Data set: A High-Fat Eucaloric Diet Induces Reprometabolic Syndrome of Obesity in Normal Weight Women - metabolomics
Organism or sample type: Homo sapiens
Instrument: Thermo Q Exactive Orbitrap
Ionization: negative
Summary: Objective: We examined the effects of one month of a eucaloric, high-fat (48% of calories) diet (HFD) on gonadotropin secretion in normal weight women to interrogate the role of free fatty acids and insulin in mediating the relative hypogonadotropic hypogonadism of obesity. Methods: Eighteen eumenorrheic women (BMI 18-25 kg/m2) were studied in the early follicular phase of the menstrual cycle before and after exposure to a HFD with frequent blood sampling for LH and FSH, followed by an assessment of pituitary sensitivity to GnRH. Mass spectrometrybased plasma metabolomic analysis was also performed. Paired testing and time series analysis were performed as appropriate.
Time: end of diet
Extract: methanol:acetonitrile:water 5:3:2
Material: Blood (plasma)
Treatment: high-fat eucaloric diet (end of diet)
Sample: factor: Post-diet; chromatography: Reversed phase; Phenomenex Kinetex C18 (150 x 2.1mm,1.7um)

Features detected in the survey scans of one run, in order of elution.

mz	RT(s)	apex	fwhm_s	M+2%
164.895	36	9.8e4	54	-
124.039	36	7.2e4	1	-
118.040	36	6.6e4	3	-
383.987	36	6.6e4	1	-
162.893	36	2.5e5	53	-
255.088	36	2.1e5	1	-
181.050	36	1.3e5	1	-
161.893	36	1.1e5	20	-
84.989	36	1.1e5	2	-
143.070	36	9.3e4	6	-
172.957	37	3.4e5	2	-
131.070	37	2.4e5	2	-
194.905	37	2.2e5	2	-
346.011	37	2.0e5	9	-
160.892	37	1.7e5	52	-
283.994	37	1.6e5	9	-
331.995	37	1.6e5	9	-
260.999	37	1.2e5	1	-
95.979	37	1.0e5	2	-
150.022	37	6.6e4	1	-
244.998	37	5.1e4	2	-
630.992	37	4.6e4	2	-
216.853	37	3.6e4	1	-
631.999	37	3.2e4	1	-
462.069	37	2.5e4	1	-
302.993	37	2.4e4	2	-
234.872	37	3.1e4	2	-
258.987	37	2.5e4	1	-
141.985	37	1.8e4	1	-
121.028	37	3.0e5	5	-
181.965	37	1.2e5	2	-
223.932	37	8.2e4	1	-
230.992	37	5.7e4	3	-
203.020	38	3.1e5	2	-
167.043	38	2.7e5	3	-
243.039	38	1.5e5	2	-
411.004	38	1.5e5	1	-
292.059	38	1.3e5	1	-
79.956	38	1.1e5	2	-
249.021	38	9.4e4	2	-
274.141	38	6.0e4	2	-
200.997	38	3.2e4	1	-
313.113	38	2.8e5	2	-
120.011	38	2.6e5	3	-
146.058	38	2.0e5	2	-
383.967	38	8.7e4	4	-
241.999	38	7.9e4	9	-
265.021	38	7.0e4	3	-
395.097	38	6.4e4	1	-
125.006	38	6.0e4	1	-
94.003	38	5.4e4	2	-
296.099	38	4.1e4	2	-
156.000	38	3.8e4	3	-
272.087	38	3.7e4	1	-
269.088	38	4.1e5	2	-
159.029	38	3.8e5	2	-
223.046	38	3.7e5	2	-
125.023	38	3.7e5	2	-
254.088	38	3.6e5	2	-
175.024	38	3.1e5	2	-
95.012	38	3.1e5	2	-
323.110	38	3.0e5	2	-
117.018	38	2.6e5	3	-
213.017	38	2.2e5	2	-
310.115	38	2.1e5	1	-
193.035	38	2.0e5	2	-
300.076	38	1.9e5	2	-
213.049	38	1.8e5	3	-
83.012	38	1.7e5	2	-
381.978	38	1.7e5	10	-
247.023	38	1.7e5	2	-
299.098	38	1.6e5	2	-
99.007	38	1.4e5	2	-
344.075	38	1.4e5	2	-
353.062	38	1.3e5	1	-
141.018	38	1.2e5	2	-
381.102	38	1.1e5	2	-
434.107	38	1.1e5	2	-
353.561	38	9.8e4	2	-
424.032	38	9.5e4	1	-
271.067	38	9.1e4	2	-
355.136	38	8.4e4	2	-
347.107	38	8.0e4	2	-
237.061	38	8.0e4	2	-
99.044	38	7.8e4	3	-
222.062	38	7.7e4	2	-
159.077	38	7.3e4	2	-
461.085	38	7.3e4	1	-
254.044	38	7.0e4	2	-
283.104	38	7.0e4	2	-
226.057	38	6.2e4	2	-
296.992	38	6.0e4	2	-
253.057	38	5.5e4	2	-
218.067	38	5.1e4	2	-
180.033	38	4.8e4	1	-
302.101	38	4.8e4	2	-
316.117	38	4.6e4	1	-
164.038	38	4.6e4	2	-
107.034	38	4.5e4	3	-
342.140	38	4.4e4	1	-
275.018	38	4.0e4	2	-
488.035	38	3.7e4	5	-
418.043	38	3.7e4	2	-
546.041	38	3.3e4	5	-
509.094	38	3.3e4	6	-
231.027	38	3.2e4	2	-
307.115	39	1.1e5	2	-
357.104	39	1.1e5	2	-
97.028	39	5.9e4	3	-
186.038	39	4.5e4	3	-
85.028	39	3.8e5	1	-
102.055	39	3.1e5	2	-
282.120	39	1.1e5	1	-
157.036	39	7.4e4	2	-
201.038	39	7.2e4	5	-
261.059	39	6.1e4	2	-
261.979	39	5.4e4	2	-
217.047	39	4.4e4	2	-
144.065	39	4.4e4	3	-
242.052	39	3.2e4	3	-
340.162	39	1.3e5	2	-
306.167	39	1.2e5	1	-
304.000	39	1.1e5	8	-
151.060	39	1.1e5	2	-
366.109	39	1.0e5	2	-
158.892	39	9.6e4	53	-
162.076	39	7.3e4	2	-
152.046	39	6.4e4	1	-
139.000	39	4.5e4	5	-
321.081	39	4.1e4	3	-
399.096	39	4.1e4	2	-
227.104	39	3.8e4	2	-
232.119	39	3.6e4	1	-
155.070	39	3.4e4	4	-
200.053	39	3.0e4	2	-
171.077	39	2.1e4	5	-
220.119	40	2.5e5	2	-
199.037	40	1.8e5	1	-
151.039	40	1.6e5	2	-
196.074	40	1.3e5	1	-
201.034	40	5.1e4	1	-
198.071	40	4.9e4	2	-
151.025	40	1.7e5	1	-
134.027	40	7.8e4	1	-
140.009	40	5.0e4	2	-
205.052	40	3.4e4	3	-
128.070	40	3.2e5	1	-
279.039	40	1.9e5	1	-
197.067	40	1.7e5	1	-
157.086	40	1.3e5	2	-
137.023	40	1.3e5	2	-
289.068	40	1.2e5	1	-
328.108	40	9.2e4	1	-
159.102	40	9.2e4	1	-
184.097	40	8.4e4	1	-
184.058	40	7.2e4	1	-
145.086	40	6.8e4	1	-
248.054	40	5.6e4	1	-
198.075	40	5.4e4	3	-
334.126	40	4.7e4	2	-
238.025	40	4.3e4	1	-
153.030	40	4.3e4	2	-
169.086	40	3.4e4	2	-
135.044	40	3.2e4	3	-
150.039	40	2.6e4	2	-
285.002	41	9.6e4	9	-
171.102	41	8.7e4	3	-
202.048	41	5.0e4	3	-
135.055	41	2.4e4	7	-
127.075	41	1.8e4	5	-
153.016	41	9.4e4	5	-
283.030	41	5.6e4	3	-
134.046	41	4.8e4	5	-
131.943	41	3.2e4	4	-
237.015	41	3.1e4	5	-
80.973	41	1.8e4	4	-
171.910	41	1.5e4	2	-
130.943	42	3.0e5	4	-
141.016	42	2.8e5	6	-
143.915	42	2.5e5	6	-
100.932	42	2.3e5	3	-
85.039	42	1.7e5	8	-
116.971	42	8.1e4	3	-
98.965	42	7.4e4	6	-
92.927	42	7.2e4	4	-
171.047	42	6.6e4	3	-
94.924	42	4.9e4	5	-
160.061	42	4.2e4	9	-
142.995	42	4.0e4	4	-
93.000	42	3.7e4	3	-
102.955	42	3.6e4	4	-
94.028	42	3.4e4	8	-
144.915	42	3.3e4	5	-
121.030	42	3.0e4	3	-
128.971	42	2.9e4	2	-
118.968	42	2.9e4	3	-
294.994	42	2.7e4	3	-
176.993	42	2.7e4	2	-
115.006	42	2.5e4	16	-
98.955	42	2.2e4	35	-
153.066	42	2.2e4	4	-
96.055	42	2.2e4	7	-
187.905	42	2.1e4	4	-
96.044	42	1.4e4	6	-
166.007	42	1.2e4	3	-
108.995	42	3.0e5	5	-
131.089	42	2.3e5	5	-
115.919	42	1.9e5	12	-
288.001	42	1.3e5	9	-
150.889	42	1.2e5	8	-
160.935	42	8.2e4	4	-
118.898	42	4.7e4	6	-
156.022	42	4.5e4	7	-
152.886	42	4.2e4	5	-
403.926	42	4.2e4	6	-
154.927	42	3.7e4	5	-
174.886	42	3.5e4	22	-
116.923	42	3.4e4	9	-
161.099	42	3.3e4	8	-
323.964	42	3.3e4	6	-
172.994	42	3.3e4	3	-
159.938	42	3.0e4	5	-
116.920	42	2.5e4	5	-
330.034	42	2.4e4	6	-
125.071	42	2.4e4	4	-
99.055	42	2.3e4	7	-
124.039	42	2.2e4	47	-
138.889	42	1.9e4	14	-
162.066	42	1.9e4	6	-
347.013	42	1.8e4	4	-
285.973	42	1.7e4	4	-
117.003	42	1.7e4	7	-
174.076	42	1.7e4	5	-
144.998	42	1.7e4	4	-
630.992	42	1.7e4	4	-
126.066	42	1.7e4	5	-
286.006	42	1.6e4	3	-
155.865	42	1.4e4	2	-
189.087	42	1.3e4	5	-
441.059	42	1.9e4	4	-
443.920	42	1.7e4	12	-
231.062	42	1.4e4	3	-
230.992	42	1.3e4	5	-
138.986	43	2.9e4	4	-
196.895	43	2.4e4	11	-
255.233	43	1.4e4	38	-
258.921	43	1.1e4	3	-
99.005	43	8.7e4	7	-
74.960	43	4.7e4	9	-
111.007	43	3.5e4	6	-
222.976	43	1.8e4	14	-
144.974	43	1.6e4	11	-
148.988	44	4.6e4	5	-
198.954	44	3.6e4	7	-
187.010	44	2.6e4	6	-
215.010	44	2.4e4	15	-
133.922	44	2.3e4	10	-
316.890	44	2.3e4	7	-
118.950	44	2.3e4	9	-
108.055	44	2.1e4	6	-
152.970	44	1.8e4	7	-
369.983	44	1.7e4	17	-
216.853	44	1.4e5	20	-
176.043	44	7.8e4	8	-
217.854	44	4.1e4	15	-
212.020	44	3.5e4	7	-
383.988	44	3.1e4	4	-
325.982	44	3.1e4	4	-
129.066	44	2.8e4	7	-
403.960	44	2.3e4	5	-
368.986	44	2.1e4	9	-
134.959	44	2.0e4	6	-
213.879	44	1.8e4	6	-
180.965	44	1.8e4	9	-
351.013	44	1.7e4	6	-
401.954	44	1.7e4	6	-
155.058	44	1.6e4	3	-
349.006	44	1.6e4	3	-
404.968	44	1.5e4	6	-
386.923	44	1.4e4	2	-
352.998	44	1.3e4	6	-
120.895	44	1.2e4	3	-
330.919	44	1.2e4	2	-
354.985	44	1.2e4	4	-
465.972	44	1.1e4	5	-
186.973	44	3.4e4	6	-
210.921	44	1.4e4	32	-
194.981	44	1.1e4	6	-
150.001	44	1.1e4	41	-
273.891	45	1.3e4	5	-
116.923	46	3.5e4	8	-
214.859	46	1.7e4	14	-
195.905	47	2.2e5	24	-
132.922	47	1.9e5	22	-
96.976	47	1.1e5	7	-
192.911	47	7.7e4	20	-
196.902	47	5.2e4	14	-
239.871	47	3.2e4	41	-
158.978	47	2.8e4	26	-
98.043	47	2.4e4	7	-
210.901	47	2.0e4	11	-
168.910	47	1.7e4	13	-
100.925	47	1.4e4	18	-
176.894	47	1.3e4	6	-
122.966	47	1.3e4	4	-
174.933	47	1.3e4	10	-
272.861	47	1.1e4	5	-
218.852	47	1.1e4	5	-
200.858	47	1.8e4	19	-
226.075	49	2.7e4	8	-
256.866	49	1.2e4	5	-
197.067	49	1.1e4	4	-
174.946	49	8.4e4	30	-
130.091	49	1.6e4	5	-
168.077	50	8.2e4	13	-
240.871	50	6.8e4	43	-
294.831	50	5.7e4	16	-
237.871	50	5.0e4	43	-
208.961	50	3.2e4	19	-
236.870	50	3.0e4	41	-
461.965	50	2.3e4	18	-
218.997	50	1.7e4	6	-
145.051	50	1.4e4	4	-
337.797	50	1.1e4	13	-
234.872	50	4.3e4	43	-
170.079	50	1.9e4	6	-
142.061	50	1.5e4	40	-
340.796	50	1.4e4	15	-
165.055	50	1.1e4	14	-
214.939	51	1.2e4	18	-
92.032	51	1.1e4	5	-
196.905	52	2.4e4	17	-
161.011	52	1.9e4	23	-
172.993	53	2.1e4	15	-
115.002	53	1.8e4	3	-
116.934	53	1.2e4	7	-
83.000	53	1.2e4	37	-
141.988	53	1.1e4	8	-
118.926	54	1.8e5	14	-
238.870	54	5.4e4	43	-
242.873	54	3.0e4	43	-
171.040	54	1.8e4	36	-
338.795	54	1.5e4	16	-
213.005	54	1.3e4	7	-
118.926	56	1.6e5	3	-
212.002	56	1.6e5	9	-
92.973	56	1.8e4	44	-
174.055	56	1.0e5	7	-
130.065	56	4.2e4	8	-
115.002	57	1.9e4	17	-
175.059	57	1.1e4	4	-
153.018	59	5.0e4	6	-
150.961	59	1.1e4	5	-
172.949	59	1.1e4	12	-
202.051	59	1.5e4	4	-
232.979	60	6.1e4	40	-
144.922	60	5.0e4	35	-
130.956	60	4.3e4	37	-
118.013	60	2.3e4	32	-
136.990	60	2.1e4	51	-
132.953	60	1.8e4	31	-
159.102	60	1.2e4	13	-
172.964	60	1.2e4	7	-
104.953	60	1.1e4	23	-
100.022	60	1.0e4	4	-
175.097	61	1.6e4	5	-
221.958	61	2.1e4	44	-
163.952	61	1.9e4	31	-
230.916	61	1.5e4	39	-
89.013	61	1.4e4	30	-
176.046	61	1.2e4	5	-
176.949	61	1.1e4	7	-
92.024	62	3.8e5	28	-
76.969	62	2.3e5	43	-
88.003	62	8.6e4	39	-
141.029	62	7.3e4	38	-
117.066	62	5.6e4	36	-
93.008	62	5.5e4	38	-
112.003	62	4.4e4	34	-
203.001	62	4.3e4	7	-
182.056	62	3.2e4	28	-
96.983	62	3.2e4	43	-
128.045	62	2.8e4	38	-
107.043	62	2.7e4	37	-
155.946	62	2.7e4	38	-
66.008	62	2.5e4	38	-
106.013	62	2.1e4	36	-
113.071	62	2.1e4	18	-
180.041	62	2.0e4	37	-
67.029	62	2.0e4	9	-
167.046	62	1.7e4	35	-
167.057	62	1.7e4	39	-
189.078	62	1.5e4	15	-
109.014	62	1.4e4	16	-
138.018	62	1.3e4	38	-
116.078	62	1.2e4	37	-
96.027	62	1.2e4	22	-
174.933	62	1.1e4	16	-
107.035	62	2.9e4	21	-
159.040	62	2.7e4	32	-
